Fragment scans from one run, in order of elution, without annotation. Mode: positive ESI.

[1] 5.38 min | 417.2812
data = [(107.0869,32),(119.0848,523),(120.0908,63),(135.0810,80),(147.0649,29),(157.0820,34),(247.0989,28),(281.1395,50),(415.2106,45),(417.2833,1000)]

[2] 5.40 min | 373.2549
data = [(168.0404,193),(203.0217,220),(260.2121,449),(268.2635,1000),(269.2682,530),(270.2678,176),(301.1405,216),(304.0834,213),(371.2375,230),(371.3180,189)]

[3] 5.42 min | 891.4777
data = [(115.0376,217),(127.0405,227),(145.0495,424),(163.0598,454),(255.0305,285),(324.7626,224),(325.1140,1000),(405.3209,420),(487.1502,227),(812.3299,227)]

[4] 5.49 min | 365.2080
data = [(166.0396,298),(175.0433,508),(185.0119,388),(187.0643,322),(229.1085,715),(238.1134,455),(249.8000,306),(250.1329,1000),(264.0875,273),(323.0948,368)]

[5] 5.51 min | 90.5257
data = [(88.0223,1000),(88.2695,82)]

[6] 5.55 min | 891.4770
data = [(85.0287,327),(127.0421,232),(145.0493,314),(163.0597,464),(325.1126,1000),(326.1095,335),(405.3199,441),(405.3692,196),(406.3254,281),(487.1705,276)]

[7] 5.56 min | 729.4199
data = [(107.0200,376),(109.0304,364),(127.0412,364),(145.0508,833),(163.0598,1000),(164.0656,444),(297.2409,364),(325.1124,500),(344.0051,407),(405.3296,414)]

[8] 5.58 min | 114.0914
data = [(113.0249,102),(113.9589,121),(114.0693,124),(114.0912,1000)]

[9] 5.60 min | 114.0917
data = [(97.0683,118),(112.0402,146),(114.0931,1000)]

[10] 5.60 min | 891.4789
data = [(85.0266,239),(97.0302,134),(127.0384,260),(145.0483,1000),(163.0618,710),(179.7918,134),(325.1140,841),(326.1197,178),(405.3204,220),(567.9416,138)]

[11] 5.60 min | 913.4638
data = [(115.0375,122),(322.0630,126),(349.1978,118),(488.1625,128),(589.3599,194),(672.2275,114),(751.4039,167),(752.3867,151),(752.4248,234),(913.4550,1000)]

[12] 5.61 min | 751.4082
data = [(140.0661,297),(242.9570,225),(317.1868,212),(496.1419,220),(521.3851,212),(532.2997,216),(546.2645,267),(647.0924,203),(696.4413,216),(751.4035,1000)]

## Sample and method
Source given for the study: Homo sapiens
Acquired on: maXis
This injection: method: UPLC-Q-TOF maXis positive mode; material: personal beauty product
Project: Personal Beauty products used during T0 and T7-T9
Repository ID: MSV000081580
